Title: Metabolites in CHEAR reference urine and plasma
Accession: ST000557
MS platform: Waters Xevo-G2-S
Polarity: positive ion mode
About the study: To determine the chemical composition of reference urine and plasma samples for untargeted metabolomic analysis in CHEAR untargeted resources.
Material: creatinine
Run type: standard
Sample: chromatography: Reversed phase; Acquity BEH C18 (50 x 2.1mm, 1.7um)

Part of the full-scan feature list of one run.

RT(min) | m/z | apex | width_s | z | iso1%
3.51 | 139.957 | 2.4e2 | 13 | - | -
3.51 | 92.968 | 1.9e2 | 11 | - | -
3.52 | 139.000 | 2.9e2 | 12 | - | -
3.52 | 109.015 | 2.6e2 | 6 | - | -
3.52 | 158.965 | 1.8e2 | 20 | - | -
3.52 | 139.970 | 1.7e2 | 17 | - | -
3.54 | 282.909 | 5.7e2 | 13 | - | -
3.54 | 146.982 | 5.4e2 | 19 | - | -
3.54 | 141.985 | 3.9e2 | 9 | - | -
3.54 | 100.511 | 2.0e2 | 22 | - | -
3.54 | 287.883 | 1.8e2 | 5 | - | -
3.54 | 185.003 | 1.7e2 | 9 | - | -
3.56 | 109.024 | 9.8e2 | 26 | - | -
3.58 | 242.273 | 6.6e2 | 3 | - | -
3.58 | 135.997 | 3.1e2 | 11 | - | -
3.58 | 91.501 | 1.9e2 | 9 | - | -
3.58 | 282.890 | 1.7e2 | 16 | - | -
3.59 | 99.013 | 3.7e2 | 4 | - | -
3.59 | 180.992 | 3.3e2 | 14 | - | -
3.59 | 183.980 | 2.1e2 | 7 | - | -
3.59 | 81.519 | 1.6e2 | 11 | - | -
3.61 | 154.995 | 4.9e2 | 8 | - | -
3.61 | 183.150 | 2.7e2 | 8 | - | -
3.63 | 99.514 | 3.1e2 | 10 | - | -
3.63 | 133.064 | 2.4e2 | 20 | - | -
3.63 | 90.504 | 2.2e2 | 13 | - | -
3.64 | 144.991 | 5.9e2 | 5 | - | -
3.64 | 182.959 | 2.4e2 | 21 | - | -
3.64 | 183.161 | 2.4e2 | 7 | - | -
3.64 | 91.505 | 2.3e2 | 14 | - | -
3.64 | 221.017 | 1.8e2 | 16 | - | -
3.66 | 110.515 | 7.0e2 | 9 | - | -
3.66 | 112.014 | 4.2e2 | 8 | - | -
3.66 | 139.961 | 2.7e2 | 5 | - | -
3.66 | 234.952 | 2.7e2 | 10 | - | -
3.66 | 141.988 | 2.5e2 | 10 | - | -
3.66 | 90.014 | 1.7e2 | 7 | - | -
3.66 | 241.868 | 1.7e2 | 13 | - | -
3.68 | 242.284 | 1.4e3 | 38 | - | -
3.68 | 193.924 | 1.9e2 | 7 | - | -
3.69 | 139.986 | 8.7e2 | 14 | - | -
3.69 | 90.011 | 5.0e2 | 5 | - | -
3.69 | 98.986 | 2.6e2 | 6 | - | -
3.69 | 142.958 | 2.5e2 | 7 | - | -
3.69 | 146.972 | 1.8e2 | 15 | - | -
3.71 | 112.023 | 4.5e2 | 6 | - | -
3.71 | 96.963 | 4.4e2 | 22 | - | -
3.71 | 195.994 | 2.7e2 | 6 | - | -
3.71 | 287.883 | 2.1e2 | 7 | - | -
3.73 | 242.268 | 2.4e2 | 11 | - | -
3.75 | 102.035 | 3.6e2 | 6 | - | -
3.75 | 109.518 | 1.6e2 | 9 | - | -
3.85 | 559.512 | 1.9e2 | 7 | - | -
3.88 | 146.980 | 4.4e2 | 26 | - | -
3.88 | 430.911 | 4.3e2 | 9 | - | -
3.88 | 498.905 | 3.3e2 | 9 | - | -
3.88 | 158.965 | 3.0e2 | 6 | - | -
3.88 | 770.872 | 2.0e2 | 8 | - | -
3.88 | 301.088 | 1.7e2 | 10 | - | -
3.90 | 770.820 | 3.1e2 | 7 | - | -
3.90 | 362.932 | 2.9e2 | 6 | - | -
3.90 | 634.856 | 2.5e2 | 7 | - | -
3.90 | 702.833 | 2.1e2 | 5 | - | -
3.92 | 702.859 | 3.6e2 | 8 | - | -
3.92 | 770.852 | 3.0e2 | 4 | - | -
3.92 | 362.910 | 2.2e2 | 4 | - | -
3.92 | 974.781 | 2.0e2 | 6 | - | -
3.94 | 226.939 | 3.2e2 | 7 | - | -
3.94 | 1110.769 | 2.3e2 | 3 | - | -
3.97 | 226.959 | 3.9e2 | 10 | - | -
3.99 | 229.148 | 5.3e2 | 6 | - | -
4.02 | 111.017 | 4.5e2 | 8 | - | -
4.02 | 146.984 | 4.0e2 | 8 | - | -
4.06 | 110.528 | 2.5e2 | 10 | - | -
4.08 | 194.117 | 1.8e2 | 6 | - | -
4.11 | 103.958 | 2.5e2 | 34 | - | -
4.13 | 301.073 | 1.9e2 | 7 | - | -
4.14 | 111.014 | 3.2e2 | 5 | - | -
4.14 | 146.975 | 2.3e2 | 10 | - | -
4.14 | 113.963 | 2.3e2 | 10 | - | -
4.14 | 102.033 | 2.3e2 | 10 | - | -
4.14 | 133.063 | 1.9e2 | 5 | - | -
4.16 | 141.985 | 2.5e2 | 4 | - | -
4.16 | 183.987 | 2.0e2 | 13 | - | -
4.18 | 146.990 | 3.0e2 | 8 | - | -
4.18 | 279.099 | 2.9e2 | 7 | - | -
4.18 | 242.268 | 2.6e2 | 11 | - | -
4.18 | 282.909 | 1.9e2 | 13 | - | -
4.19 | 194.115 | 1.7e2 | 8 | - | -
4.21 | 102.038 | 2.9e2 | 11 | - | -
4.21 | 98.985 | 2.5e2 | 10 | - | -
4.23 | 109.017 | 2.4e2 | 9 | - | -
4.23 | 194.123 | 1.8e2 | 10 | - | -
4.24 | 111.022 | 1.1e3 | 13 | - | -
4.24 | 112.018 | 4.2e2 | 20 | - | -
4.26 | 98.516 | 1.1e3 | 10 | - | -
4.26 | 110.521 | 9.4e2 | 19 | - | -
4.26 | 110.158 | 4.9e2 | 6 | - | -
4.26 | 90.008 | 2.0e2 | 14 | - | -
4.26 | 99.014 | 1.8e2 | 8 | - | -
